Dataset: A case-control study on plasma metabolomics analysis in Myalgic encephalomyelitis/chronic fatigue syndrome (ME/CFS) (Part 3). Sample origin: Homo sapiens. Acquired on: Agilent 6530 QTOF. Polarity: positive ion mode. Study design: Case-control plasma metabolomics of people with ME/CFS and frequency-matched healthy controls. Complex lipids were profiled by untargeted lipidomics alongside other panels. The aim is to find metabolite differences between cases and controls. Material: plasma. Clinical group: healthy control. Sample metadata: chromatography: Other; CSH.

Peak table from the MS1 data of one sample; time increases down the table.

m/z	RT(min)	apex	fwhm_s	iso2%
238.210	8.53	3.2e3	15	-
381.287	8.55	2.4e3	4	-
228.208	8.56	1.3e4	192	-
464.375	8.56	3.9e3	50	-
606.975	8.56	3.1e3	13	-
205.188	8.57	3.5e3	21	-
275.275	8.57	2.8e3	15	-
467.244	8.57	2.7e3	5	-
592.950	8.57	2.5e3	5	-
258.102	8.58	3.6e3	3	-
560.948	8.58	2.5e3	19	-
138.122	8.58	3.1e3	2	-
200.074	8.59	3.2e3	16	-
762.655	8.60	3.4e3	12	-
779.635	8.60	2.5e3	4	-
140.902	8.61	3.0e3	6	-
206.091	8.61	2.7e3	8	-
663.453	8.62	4.4e3	40	-
228.105	8.62	4.1e3	20	-
862.749	8.62	2.6e3	10	-
788.673	8.63	3.7e3	8	-
381.284	8.63	2.9e3	5	-
269.247	8.63	2.8e3	16	-
300.150	8.64	5.3e3	6	-
788.678	8.64	3.6e3	4	-
453.228	8.65	1.0e4	166	-
352.246	8.65	3.4e3	20	-
548.922	8.65	3.2e3	9	-
480.392	8.65	3.1e3	12	-
283.262	8.65	3.1e3	5	-
550.627	8.66	4.1e3	13	-
464.379	8.67	3.4e3	7	-
502.829	8.67	2.6e3	4	-
889.764	8.68	3.6e3	6	-
258.101	8.68	2.9e3	4	-
136.066	8.68	2.9e3	3	-
198.861	8.68	2.6e3	5	-
281.163	8.68	2.5e3	6	-
250.987	8.69	4.0e3	39	-
551.927	8.70	3.9e3	69	-
254.241	8.70	3.7e3	16	-
230.138	8.70	3.7e3	18	-
890.744	8.70	3.0e3	19	-
533.908	8.70	2.9e3	30	-
940.734	8.70	2.5e3	6	-
352.110	8.72	3.5e3	3	-
592.947	8.72	2.5e3	9	-
242.224	8.73	5.2e3	38	-
195.123	8.74	5.0e3	24	-
205.190	8.74	2.8e3	6	-
200.073	8.74	2.7e3	10	-
814.692	8.75	4.9e3	14	-
559.949	8.76	4.5e3	49	-
922.305	8.76	3.2e3	4	-
750.574	8.77	1.1e4	3	-
136.063	8.77	3.0e3	5	-
254.822	8.77	2.7e3	7	-
228.106	8.78	4.3e3	12	-
252.226	8.78	4.0e3	31	-
238.208	8.78	3.0e3	7	-
242.120	8.78	3.6e3	3	-
159.033	8.78	2.5e3	2	-
165.110	8.78	2.4e3	2	-
275.276	8.79	3.0e3	20	-
864.714	8.79	3.0e3	7	-
214.088	8.79	2.6e3	4	-
454.230	8.79	2.4e3	5	-
134.101	8.80	2.5e3	5	-
238.211	8.81	3.8e3	13	-
196.864	8.81	2.7e3	59	-
523.885	8.83	5.0e3	6	-
242.124	8.83	2.4e3	4	-
136.065	8.83	4.4e3	10	-
167.151	8.83	2.7e3	7	-
352.246	8.83	2.4e3	8	-
242.119	8.87	3.4e3	3	-
1058.295	8.87	3.3e3	5	38
550.625	8.87	3.2e3	3	-
178.120	8.87	3.0e3	2	-
480.398	8.87	2.8e3	11	-
300.282	8.88	3.6e3	6	-
508.865	8.88	2.4e3	12	-
1054.293	8.89	1.0e4	5	90
966.755	8.90	2.5e3	8	-
840.702	8.91	5.8e3	4	-
300.146	8.91	5.4e3	4	-
303.306	8.91	3.4e3	16	-
678.675	8.91	3.3e3	7	-
300.289	8.91	3.1e3	3	-
752.560	8.91	3.0e3	8	-
778.636	8.91	2.6e3	10	-
323.198	8.91	2.4e3	6	-
524.881	8.91	2.4e3	36	-
916.740	8.92	7.1e3	10	-
302.144	8.92	3.8e3	13	-
242.122	8.92	3.4e3	9	-
254.820	8.92	2.8e3	2	-
252.224	8.92	2.7e3	3	-
550.629	8.93	4.5e3	5	-
910.749	8.93	2.7e3	2	-
